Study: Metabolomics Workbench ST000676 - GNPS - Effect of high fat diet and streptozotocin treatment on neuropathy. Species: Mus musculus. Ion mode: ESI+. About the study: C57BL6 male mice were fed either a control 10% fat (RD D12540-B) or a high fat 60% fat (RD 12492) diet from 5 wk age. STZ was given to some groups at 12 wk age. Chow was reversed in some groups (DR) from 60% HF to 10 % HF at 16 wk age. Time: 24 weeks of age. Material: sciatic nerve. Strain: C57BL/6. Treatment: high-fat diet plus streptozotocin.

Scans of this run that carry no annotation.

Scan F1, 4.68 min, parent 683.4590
335.1771 20
336.1809 22
454.1282 23
455.1284 27
509.1840 31
510.1873 107
511.1864 165
566.2485 57
567.2528 165
621.3149 41
622.3141 200
623.3163 999
683.4617 54

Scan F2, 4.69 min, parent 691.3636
69.0506 9
71.0625 135
184.0725 8
301.1418 81
413.2679 282
576.5162 71
631.3135 9
640.7813 31
674.4935 7
691.3612 999

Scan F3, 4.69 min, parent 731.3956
111.0580 22
111.0924 485
184.0741 110
186.0718 10
339.2949 20
340.2918 20
568.4477 18
590.5524 20
644.3022 19
731.3953 999

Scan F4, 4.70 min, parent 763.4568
143.1173 241
143.1536 999
184.0731 91
578.5114 56
621.3083 124
622.5424 51
643.2743 62
643.2990 59
703.3015 357
703.3471 89
704.2911 38
721.3153 65
722.2449 43
763.4490 677

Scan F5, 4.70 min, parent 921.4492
301.1411 172
643.2919 999
921.4410 699

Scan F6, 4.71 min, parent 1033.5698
413.2660 350
643.2908 690
1033.5664 999

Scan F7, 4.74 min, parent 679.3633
59.0637 253
335.1765 6
453.1212 6
509.1863 28
565.2473 24
621.3099 143
677.1978 34
679.3613 999

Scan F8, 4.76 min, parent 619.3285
184.0759 39
509.1794 218
558.9514 618
565.2288 138
619.3345 999

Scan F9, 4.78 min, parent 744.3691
603.5300 64
621.3093 51
629.5464 140
638.3444 25
643.2913 999
659.2522 27
700.2766 31
727.5366 20
744.3749 233

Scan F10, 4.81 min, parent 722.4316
102.1289 273
509.1849 30
565.2476 27
621.3099 479
720.1198 11
722.4267 999

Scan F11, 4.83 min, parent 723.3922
102.1287 961
103.0876 110
103.1319 188
510.1880 51
566.2475 47
621.3095 304
622.3137 999
721.1249 44

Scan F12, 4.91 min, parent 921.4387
301.1407 372
505.2020 21
506.2026 20
643.2891 782
921.4435 999

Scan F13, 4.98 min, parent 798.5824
149.0230 165
167.0346 40
261.1494 25
279.1570 75
391.2838 999
408.3083 40
615.4899 121
683.5605 26
683.5954 23
701.5701 27
739.4662 69
739.5058 79
780.5344 33
781.5306 44

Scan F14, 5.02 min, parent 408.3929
71.0866 34
113.1331 35
149.0230 999
167.0339 157
261.1420 26
279.1614 157
334.3110 42
391.2810 943
391.3700 42
408.3935 584

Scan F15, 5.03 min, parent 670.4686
105.0740 42
119.0854 82
133.0987 31
239.2304 64
385.2871 99
385.3034 92
501.3522 128
519.3661 323
519.3900 28
625.3994 78
625.4216 94
653.4271 258
653.4589 447
670.4705 999

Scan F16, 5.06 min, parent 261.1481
98.9750 999
99.9776 453
99.9843 92
117.9881 200
122.0975 152
140.0063 544
141.0019 218
141.0149 164
158.9937 116
159.0342 174
159.9995 436
201.0678 261
226.1493 553
261.1509 148

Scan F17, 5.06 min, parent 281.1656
121.0272 45
122.0346 33
123.0341 31
149.0224 592
150.0258 754
151.0279 999
205.0855 44
206.0886 79
207.0890 180
281.1655 266

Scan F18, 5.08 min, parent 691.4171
301.1386 348
413.2651 999
691.4092 617

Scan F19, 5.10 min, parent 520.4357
88.0798 20
88.1129 530
102.1260 70
130.1561 43
133.0832 31
155.1172 13
239.2379 42
240.2353 50
385.3040 32
502.3697 90
503.2992 89
503.3261 59
503.4052 108
520.4396 999

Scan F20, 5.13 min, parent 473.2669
59.0614 159
147.0220 41
165.0342 31
195.0605 35
301.1446 112
412.8871 55
413.2672 683
413.3047 27
414.2767 108
417.1598 247
417.2060 51
456.3943 58
456.4189 39
473.2634 999

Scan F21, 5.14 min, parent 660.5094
184.0722 965
270.3153 28
519.4369 75
643.4302 126
660.5090 999

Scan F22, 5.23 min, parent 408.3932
71.0873 30
113.1326 26
121.0281 21
149.0226 999
167.0341 133
261.1506 35
279.1581 115
334.3119 48
391.2831 570
391.3646 79
408.3954 552

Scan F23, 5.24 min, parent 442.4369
59.0627 329
88.1141 63
102.1249 8
309.2767 13
339.0163 55
347.3635 42
384.3171 88
393.3680 89
425.3026 77
425.3583 93
425.4026 194
442.4343 999

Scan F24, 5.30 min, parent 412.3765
71.0878 14
98.0959 13
109.1053 25
156.1366 69
230.2488 20
283.2627 14
297.2762 125
335.2374 15
338.3262 25
377.3057 16
395.2156 16
395.2927 40
395.3859 217
412.3788 999

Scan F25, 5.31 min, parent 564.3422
191.1112 37
219.1731 265
219.2061 30
260.1679 80
263.1278 82
267.2753 66
346.1790 252
395.3264 27
413.3170 178
529.3729 163
529.3870 159
529.8820 116
547.3961 181
564.3464 999

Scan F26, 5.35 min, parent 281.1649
121.0282 45
122.0315 35
123.0341 34
149.0229 554
150.0257 698
151.0290 999
205.0848 48
206.0914 65
207.0915 162
281.1633 239

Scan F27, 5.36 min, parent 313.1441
59.0628 22
91.0557 614
149.0230 999
205.0867 264
223.9445 24
253.1975 26
281.2473 27
313.1450 404

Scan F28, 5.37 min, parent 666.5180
184.0735 47
415.1826 23
590.4564 42
608.4666 961
621.3444 999
649.3300 23
649.3565 21
666.5197 163

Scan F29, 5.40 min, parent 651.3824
159.0802 113
163.1096 29
215.1455 83
231.0761 49
253.1149 61
253.1301 31
261.1078 33
271.2114 27
287.1324 37
309.1879 22
539.2535 93
595.2784 23
595.3171 338
651.3810 999

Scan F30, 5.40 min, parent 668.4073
159.0791 75
215.1429 59
231.0791 41
253.1202 80
309.1849 29
539.2552 60
592.4600 27
595.3124 377
610.4677 221
622.3616 34
623.3153 29
623.3476 169
651.3760 999
668.4127 392

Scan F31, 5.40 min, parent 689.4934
59.0622 29
184.0766 85
283.2772 21
301.1384 22
392.2942 47
393.2964 56
587.1702 30
587.1959 23
621.3496 80
631.4403 110
672.5060 24
678.5148 24
687.3781 25
689.4861 999

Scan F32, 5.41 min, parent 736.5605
184.0722 157
595.4680 66
678.5048 999
719.5433 31

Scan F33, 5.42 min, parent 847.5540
184.0721 30
219.1729 57
552.3451 95
567.2183 34
574.2495 30
606.2679 31
630.3026 46
662.6016 140
760.4304 48
770.5137 154
774.4672 37
789.6270 78
830.5253 178
847.5589 999

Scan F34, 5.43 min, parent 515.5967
59.0672 15
125.1078 11
301.1332 13
441.3695 16
498.4308 6
513.7841 23
515.5949 999

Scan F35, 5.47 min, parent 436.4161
71.0857 28
149.0230 799
167.0334 159
261.0458 29
261.1517 98
279.1553 132
377.1118 29
391.2854 999
401.3575 32
418.4001 77
419.3190 57
419.3487 30
419.4105 26
436.4177 607

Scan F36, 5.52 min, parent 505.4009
59.0625 483
487.4272 14
503.7827 22
505.3947 999

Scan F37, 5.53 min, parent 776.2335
184.0742 58
281.0519 109
297.0802 53
341.0167 81
355.0706 218
371.1017 258
429.0898 162
445.1102 69
445.1284 84
503.1015 131
593.4572 73
717.4451 54
741.1870 136
776.2286 999

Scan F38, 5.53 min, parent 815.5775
184.0727 345
219.1741 999
233.1923 456
626.5177 196
630.5692 107
632.4980 75
635.5886 107
756.5001 123
797.5957 114
797.6151 135
797.6451 152
798.5322 101
798.5538 154
806.5092 121

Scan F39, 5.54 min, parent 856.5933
184.0692 20
207.9981 64
219.1695 13
393.2923 22
579.5331 27
649.5156 22
671.4952 141
769.4442 17
769.4854 49
769.5135 24
838.6355 15
853.7183 33
853.8283 17
856.5818 999

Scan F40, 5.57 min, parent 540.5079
59.0624 109
59.0709 18
191.1157 11
226.0710 12
505.3821 34
523.3762 18
523.4714 35
523.4904 53
540.5071 999

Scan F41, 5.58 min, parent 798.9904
149.0226 117
149.0311 81
184.0669 48
261.1512 71
391.2837 999
392.2781 102
601.5209 97
613.5372 175
614.5226 131
619.5131 33
619.5475 66
711.4111 94
739.4940 192
778.5518 49

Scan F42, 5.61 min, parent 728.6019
184.0730 999
219.1745 310
264.2665 140
339.2903 33
449.3634 30
530.5281 52
545.4411 35
548.5438 250
599.4990 234
669.4479 86
710.5917 586

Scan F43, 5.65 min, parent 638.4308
88.1128 157
223.0519 27
271.2067 26
335.1772 49
354.1913 25
453.1207 52
509.1830 185
565.2506 135
621.3096 999
638.4318 777

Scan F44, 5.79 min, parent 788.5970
184.0733 163
601.5173 18
602.5228 30
603.5329 701
647.5010 60
730.5378 745
788.6052 999

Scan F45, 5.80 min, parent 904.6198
341.3053 64
627.5347 999
887.5664 218

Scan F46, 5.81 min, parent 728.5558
184.0727 169
185.0755 13
308.2940 519
310.3082 18
339.2908 30
390.2777 15
587.5414 13
710.5571 11
728.5511 999

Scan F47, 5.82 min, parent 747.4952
184.0714 537
185.0762 104
308.2952 66
339.2896 65
562.5229 49
576.4984 85
576.5215 74
606.5593 53
621.4857 249
621.5145 62
729.5605 48
729.5876 73
730.5639 167
747.4874 999

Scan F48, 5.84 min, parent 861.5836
207.9969 79
219.1742 420
552.3398 802
601.5807 80
603.5289 84
675.5386 119
676.5322 999
676.6236 173
730.5290 131
763.6251 491
770.5059 647
781.6431 95
798.5074 225
816.6533 76

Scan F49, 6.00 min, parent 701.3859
184.0725 999
264.2689 95
265.2713 78
362.2440 40
363.2465 31
503.5002 43
520.5113 50
521.5097 190
539.5201 75
560.4698 34
575.5023 41
603.5327 111
660.2892 38
683.5628 417

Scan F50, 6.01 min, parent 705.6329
86.0974 25
124.9997 56
184.0726 999
185.0753 588
186.0770 339
687.5703 137
703.3312 72

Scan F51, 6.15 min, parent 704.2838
184.0734 999
185.0760 129
282.2792 34
563.4976 22
686.5696 47

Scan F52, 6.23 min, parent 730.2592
184.0731 999
185.0764 106
308.2952 20
589.5097 30
712.5809 36
727.5762 23

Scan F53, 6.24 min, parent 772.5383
184.0730 10
290.2847 10
336.2894 44
339.2898 232
385.2742 379
388.2616 207
434.2689 19
506.2906 11
508.2848 32
587.5396 27
631.5084 139
754.5184 23
770.0593 8
772.5330 999

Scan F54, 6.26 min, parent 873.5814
184.0735 167
185.0773 26
575.5126 25
613.5569 999
687.6131 23
688.6274 225
791.6474 22
791.6798 24
793.6832 72
815.5856 28

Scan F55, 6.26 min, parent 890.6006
184.0726 20
613.5553 205
630.6042 58
705.5812 921
790.6542 82
792.6595 246
807.5695 81
808.6602 21
810.6688 76
832.5835 143
873.5937 102
890.5938 999

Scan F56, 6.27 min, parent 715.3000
184.0751 81
185.0877 41
313.2762 32
314.2806 54
393.2444 35
394.2274 45
458.2716 54
553.5493 30
573.4857 172
574.4916 999
575.5016 48
600.5106 290
603.5170 70
698.4771 84

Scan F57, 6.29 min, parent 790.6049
184.0737 164
264.2690 22
603.5342 32
604.5337 46
605.5454 375
610.5894 22
649.5194 320
732.5538 999

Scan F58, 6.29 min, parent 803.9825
184.0734 999
604.5385 224
605.5591 76
618.5540 697
619.5399 128
621.4654 77
621.4932 217
623.6130 96
745.4500 84
745.4885 261
782.5773 317
783.5646 266
784.5856 119
786.5796 78

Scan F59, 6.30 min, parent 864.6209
184.0732 89
679.5652 223
766.6459 34
806.5698 999

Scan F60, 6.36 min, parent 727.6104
262.2536 191
263.2567 131
528.5118 27
529.5170 117
531.5330 20
546.5224 76
547.5280 402
565.5367 59
708.5812 24
709.5810 999

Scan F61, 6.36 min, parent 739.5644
184.0733 6
556.5074 105
598.4818 17
598.5013 18
599.4961 8
624.4780 8
624.5123 30
680.5013 213
739.5641 999

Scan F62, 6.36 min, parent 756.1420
86.0961 24
146.9831 31
184.0724 999
339.2916 70
572.4736 228
572.5580 61
573.4687 46
573.4973 30
695.4818 50
696.4471 109
696.4799 117
706.5188 67
706.5526 34
754.5548 70

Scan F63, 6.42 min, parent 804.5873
184.0725 231
599.5073 65
605.5460 593
619.5529 74
621.4806 893
649.5148 49
745.4695 999
746.5662 71
759.5778 49
801.9924 60

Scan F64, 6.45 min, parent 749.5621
184.0727 99
359.2585 178
360.2611 171
361.2735 848
362.2779 890
388.2611 580
389.2639 565
390.2749 127
391.2811 116
484.2839 70
485.2856 94
607.5064 72
608.5110 999
731.5226 103

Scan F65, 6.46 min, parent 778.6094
184.0731 348
579.5340 999
592.5353 39
593.5407 145
598.5496 21
605.5610 30
637.5173 156
720.5506 919
760.5863 26
760.6174 32

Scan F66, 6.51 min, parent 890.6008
264.2701 17
548.5379 46
612.6030 16
630.6151 337
648.6265 787
687.6356 18
705.5805 506
792.6646 48
810.6798 537
832.5854 77
872.6419 62
890.6108 999

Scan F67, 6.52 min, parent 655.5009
149.0755 33
377.3794 25
448.4166 118
525.4421 999
637.4996 362

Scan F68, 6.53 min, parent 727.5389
262.2561 97
264.2702 368
265.2739 287
282.2803 176
283.2834 105
339.2820 98
340.2950 138
529.5156 96
546.5200 204
547.5257 896
549.5436 100
565.5387 211
586.5298 389
709.5818 999

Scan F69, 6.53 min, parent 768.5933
339.2895 50
340.2935 71
341.2960 40
625.5195 136
626.5222 213
627.5248 999

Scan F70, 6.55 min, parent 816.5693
184.0739 74
631.5655 891
675.5346 635
758.5696 470
816.5672 999

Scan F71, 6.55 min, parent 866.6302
184.0735 57
681.5806 999
725.5518 40
808.5828 634

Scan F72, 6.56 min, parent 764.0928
184.0735 422
566.5216 64
579.5177 81
579.5494 64
584.5635 56
601.5235 105
606.5502 75
623.4970 999
706.5162 71
721.4614 110
721.5031 120
728.5704 115
746.6122 141
747.5694 78

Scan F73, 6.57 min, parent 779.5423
184.0729 133
262.2533 32
264.2681 28
580.5481 42
581.5480 37
599.5566 111
606.5609 33
617.5696 34
625.5168 44
637.5178 80
638.5165 999
720.5375 22
721.5516 136
761.6110 315

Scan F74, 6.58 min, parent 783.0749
124.9994 26
184.0731 999
185.0755 30

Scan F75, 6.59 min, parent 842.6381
184.0731 109
657.5800 522
701.5519 33
784.5840 999

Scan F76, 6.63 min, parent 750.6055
363.2897 83
364.2608 341
365.2648 449
366.2663 220
385.2739 522
386.2774 999
387.2807 741
509.2843 59
510.2912 60
607.5090 45
608.5123 74
609.5178 633
692.5626 52
732.5274 84

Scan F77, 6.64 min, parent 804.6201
184.0731 133
605.5516 216
619.5674 79
621.4897 22
746.5673 999

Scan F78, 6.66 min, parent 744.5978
184.0723 28
236.2370 31
252.2680 28
264.2682 174
282.2776 22
534.5226 79
546.5236 398
548.5393 50
564.5346 476
582.5430 54
602.5191 29
603.5258 198
726.5856 999
744.5881 518

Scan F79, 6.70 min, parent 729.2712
252.2682 26
264.2682 337
265.2723 118
282.2790 34
530.5278 66
531.5310 87
548.5391 250
549.5413 393
566.5491 40
567.5558 65
710.5897 460
711.5939 999

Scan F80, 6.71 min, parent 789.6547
184.0734 108
603.5323 104
604.5366 999
605.5513 50
731.6048 176
754.6072 25

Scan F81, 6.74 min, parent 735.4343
86.0978 35
125.0005 83
184.0733 999
185.0760 424
479.3311 28
496.3411 29
497.3420 44
552.5009 23
733.2307 131

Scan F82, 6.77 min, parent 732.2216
124.9995 40
184.0721 999
185.0787 28
265.2655 45
531.5269 25
533.5544 29
550.5446 30
551.5417 32
590.5219 63
591.5130 24
591.5419 23
713.5997 125
713.6383 31
714.5925 38

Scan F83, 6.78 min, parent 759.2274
184.0741 999
185.0766 174
339.2930 30
340.2903 27
697.4904 32
724.5207 47
727.5474 46
734.5786 136
741.6032 26
756.1689 31
756.5278 80
756.5518 74
757.5179 26
757.5640 90

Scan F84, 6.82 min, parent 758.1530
124.9993 23
184.0725 999
185.0755 45
740.6047 21

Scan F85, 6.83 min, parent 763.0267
86.0973 22
124.9994 53
184.0726 999
185.0757 388
186.0771 170
760.1586 49

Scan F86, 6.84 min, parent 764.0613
125.0000 43
184.0729 999
185.0759 411
186.0773 320
187.0795 44
761.1608 37

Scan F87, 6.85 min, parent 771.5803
184.0727 434
262.2526 76
263.2554 59
573.5437 242
590.5496 61
591.5521 336
599.5041 71
628.5410 53
629.5403 56
630.5443 263
723.4948 122
753.6068 999
760.5832 923
761.5905 96

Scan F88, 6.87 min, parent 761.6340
86.0980 42
125.0005 97
184.0734 999
184.8573 57
184.9625 65
185.0758 383
496.3393 42
497.3447 52
505.3484 24
578.5229 35
759.1630 233

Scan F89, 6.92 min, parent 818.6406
184.0727 122
677.5441 88
760.5852 999

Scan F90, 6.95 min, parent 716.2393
184.0728 157
325.2842 159
326.2768 310
339.2900 293
340.2968 357
341.2933 137
376.2617 168
377.2634 127
377.2824 174
390.2706 106
574.5186 176
575.5068 999
601.5211 72
601.5439 104

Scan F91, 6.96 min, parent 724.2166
264.2666 60
266.2908 101
279.2610 62
339.2786 74
339.2924 168
361.2770 999
363.0992 71
364.2667 568
388.2566 92
484.2991 61
577.5229 961
577.5617 67
583.5086 509
718.5556 100
